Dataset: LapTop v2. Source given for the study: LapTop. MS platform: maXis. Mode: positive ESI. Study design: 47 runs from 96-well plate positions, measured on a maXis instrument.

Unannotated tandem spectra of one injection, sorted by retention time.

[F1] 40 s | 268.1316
mz,intensity
53.079,8
70.887,10
94.039,10
106.981,7
107.088,6
109.048,14
109.921,8
117.068,12
119.036,35
122.034,7
131.000,12
135.034,15
136.029,15
136.062,100
136.884,6
136.926,9
137.040,6
137.061,9
139.984,9
140.043,9
158.018,6
161.045,12
162.071,11
167.068,9
177.998,9
183.042,9
188.918,9
191.023,7
191.073,12
198.020,12
207.059,9
240.267,11
241.029,9
250.147,7

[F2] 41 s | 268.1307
mz,intensity
91.051,7
92.025,8
94.041,25
100.078,7
104.909,8
113.965,8
118.939,5
118.987,5
119.035,40
120.043,9
133.097,8
136.061,100
136.930,8
137.064,11
139.042,7
154.998,8
156.089,8
156.965,8
175.118,8
182.064,7
184.056,8
200.978,8
207.139,8
212.091,7
213.867,7
222.122,6
223.105,7
249.145,8
250.149,9

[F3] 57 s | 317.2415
mz,intensity
101.875,11
105.034,23
128.136,9
139.066,9
149.063,23
153.063,13
155.001,11
157.084,100
158.087,22
159.984,11
163.032,9
163.075,11
166.983,11
174.059,9
177.052,13
182.053,9
183.098,12
186.049,13
186.999,16
197.012,12
199.959,11
200.057,9
201.020,12
203.052,13
209.032,13
210.093,13
222.095,10
223.069,9
232.119,10
237.029,10
248.075,15
274.083,14
279.090,10
280.001,11
283.097,9
315.144,22

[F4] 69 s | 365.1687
mz,intensity
91.042,45
119.091,58
123.040,49
128.941,71
143.109,46
157.070,48
167.072,69
168.962,59
179.001,53
181.057,43
183.100,100
184.103,52
185.081,57
188.066,59
190.960,45
203.057,51
205.079,48
205.117,52
205.126,51
205.133,98
207.123,45
217.078,48
223.042,46
235.095,59
240.988,43
243.102,45
251.056,46
252.135,47
256.158,48
263.950,55
289.091,46
317.136,53
320.129,61
325.147,59
342.178,51
350.251,45

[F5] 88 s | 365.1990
mz,intensity
144.086,39
151.035,49
157.082,43
160.956,43
165.091,63
166.054,40
178.122,46
179.066,40
180.086,38
181.083,41
183.099,100
184.105,36
187.064,41
188.077,38
193.085,39
194.056,39
200.071,35
200.094,37
207.076,60
207.096,39
209.083,34
215.084,50
224.065,34
231.109,47
233.075,100
236.088,52
243.101,40
245.062,35
251.025,53
275.111,36
291.120,38
298.890,39
305.934,48
324.234,41
328.130,35
351.119,35

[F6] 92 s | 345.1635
mz,intensity
79.000,12
105.033,43
106.979,8
112.965,10
123.040,11
125.060,9
127.040,13
132.081,7
140.054,9
149.050,13
151.079,9
152.972,7
154.071,12
155.038,14
157.079,12
160.991,8
161.062,11
163.073,7
165.090,12
169.053,9
169.076,8
181.053,11
183.058,9
183.098,100
184.095,11
184.114,14
185.084,8
185.108,11
191.986,12
194.874,7
195.035,8
202.871,11
211.096,10
212.981,8
243.126,9
338.122,9

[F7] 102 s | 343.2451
mz,intensity
59.974,4
98.949,5
105.034,16
106.035,4
137.033,6
137.998,6
138.031,6
139.040,6
141.075,8
147.044,4
150.089,8
152.078,6
157.085,6
163.084,6
165.088,8
169.032,5
169.977,4
181.052,4
181.079,9
183.099,100
184.099,22
185.079,5
185.125,5
211.073,6
221.072,5
226.061,4

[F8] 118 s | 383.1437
mz,intensity
52.967,10
108.985,12
136.057,14
138.019,11
141.974,11
153.051,12
160.989,10
181.082,26
182.089,12
183.099,46
185.122,11
187.075,10
195.107,22
197.081,12
197.115,9
199.091,9
208.044,11
213.114,10
222.087,21
223.057,10
223.094,58
224.098,10
225.112,100
226.117,9
227.103,13
227.125,10
234.056,11
245.087,9
264.125,10
271.138,11
299.027,17
311.114,10
311.198,10
315.111,10
315.277,11
345.234,13

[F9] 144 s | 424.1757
mz,intensity
61.993,14
95.048,20
108.012,12
112.010,15
115.057,13
119.051,22
123.045,74
135.044,12
139.040,64
140.043,12
147.044,26
147.065,18
148.052,14
151.087,14
151.123,13
151.880,15
161.058,19
163.038,15
165.053,32
165.085,13
169.051,12
171.097,14
179.072,16
189.061,22
207.064,39
208.063,13
221.074,29
223.094,74
225.110,100
226.109,12
226.132,14
227.129,12
262.109,12
291.085,27
303.074,14
325.987,12

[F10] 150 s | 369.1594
mz,intensity
127.936,14
139.122,11
146.096,11
156.022,15
159.118,16
166.996,12
169.081,12
171.099,100
172.097,12
177.052,11
181.091,12
185.070,10
185.089,16
193.082,11
195.071,11
197.116,11
199.071,11
199.102,11
206.050,11
216.062,15
223.092,52
224.096,12
227.087,11
232.059,13
252.141,12
255.029,11
268.166,11
272.072,11
278.064,12
284.062,10
320.196,13
347.229,12
349.195,15
351.158,12
366.223,12
367.168,15

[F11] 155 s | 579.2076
mz,intensity
111.040,19
119.049,25
123.045,37
127.039,100
135.044,47
139.039,70
147.043,27
150.071,18
151.055,19
159.044,26
163.041,61
164.044,26
165.061,30
167.038,26
175.036,21
191.035,26
192.036,18
193.048,23
205.045,21
215.039,22
225.056,19
229.050,21
233.043,35
237.107,18
245.044,46
247.057,30
248.064,26
257.046,21
271.058,30
275.050,24
287.053,58
289.078,27
292.104,21
365.143,30
410.091,29
411.107,20

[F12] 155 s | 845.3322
mz,intensity
123.044,28
139.039,51
140.043,5
147.044,10
161.059,4
163.042,6
165.055,23
169.046,6
207.065,7
208.071,7
273.074,11
291.086,100
292.091,21
293.093,5
